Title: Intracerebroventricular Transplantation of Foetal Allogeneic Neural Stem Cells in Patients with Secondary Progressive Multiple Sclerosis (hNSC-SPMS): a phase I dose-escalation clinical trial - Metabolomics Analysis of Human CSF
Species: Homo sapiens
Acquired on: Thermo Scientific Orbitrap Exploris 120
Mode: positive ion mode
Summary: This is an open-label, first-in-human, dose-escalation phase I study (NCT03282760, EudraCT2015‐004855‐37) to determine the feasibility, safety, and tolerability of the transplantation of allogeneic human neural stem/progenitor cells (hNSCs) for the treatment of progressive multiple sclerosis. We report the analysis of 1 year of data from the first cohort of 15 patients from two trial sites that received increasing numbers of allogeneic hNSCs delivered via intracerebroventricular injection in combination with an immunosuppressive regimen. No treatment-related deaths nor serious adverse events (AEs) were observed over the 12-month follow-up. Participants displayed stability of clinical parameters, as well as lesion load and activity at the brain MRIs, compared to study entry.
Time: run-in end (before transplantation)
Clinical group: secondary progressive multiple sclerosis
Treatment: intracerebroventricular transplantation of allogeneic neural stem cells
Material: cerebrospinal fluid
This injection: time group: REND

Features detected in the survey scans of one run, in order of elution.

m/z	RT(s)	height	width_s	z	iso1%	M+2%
188.128	42	2.9e5	1	-	-	-
257.074	42	2.8e5	1	-	-	-
262.165	42	2.7e5	1	-	-	-
173.042	42	2.6e5	1	-	-	-
133.032	42	2.4e5	1	-	-	-
233.113	42	2.3e5	1	-	-	-
224.128	42	2.2e5	1	-	-	-
152.047	42	1.9e5	2	-	-	-
159.113	42	1.9e5	1	-	-	-
141.018	42	1.8e5	1	-	-	-
174.112	42	1.8e5	1	-	-	-
190.071	42	1.4e5	1	-	-	-
111.055	42	1.4e5	2	-	-	-
143.082	42	1.3e5	1	-	-	-
178.086	42	1.3e5	2	-	-	-
251.014	42	1.2e5	1	-	-	-
200.128	42	9.9e4	1	-	-	-
125.071	42	9.5e4	1	-	-	-
172.133	42	7.3e4	1	-	-	-
159.028	43	5.9e5	1	-	-	-
211.069	43	5.8e5	1	-	-	-
153.041	43	5.3e5	1	-	-	-
212.999	43	4.8e5	1	-	-	-
242.982	43	4.2e5	1	-	-	-
153.066	43	4.1e5	1	-	-	-
148.043	43	4.1e5	1	-	-	-
291.070	43	3.5e5	1	-	-	-
144.982	43	3.1e5	1	-	-	-
194.117	43	3.0e5	1	-	-	-
115.050	43	2.7e5	1	-	-	-
146.081	43	2.7e5	1	-	-	-
94.065	43	2.4e5	1	-	-	-
189.073	43	2.1e5	1	-	-	-
102.128	43	2.0e5	2	-	-	-
113.035	43	1.6e5	1	-	-	-
108.081	43	1.6e5	1	-	-	-
143.034	43	1.5e5	4	-	-	-
96.045	43	1.3e5	1	-	-	-
385.119	43	1.2e5	2	-	-	-
152.071	43	1.1e5	2	-	-	-
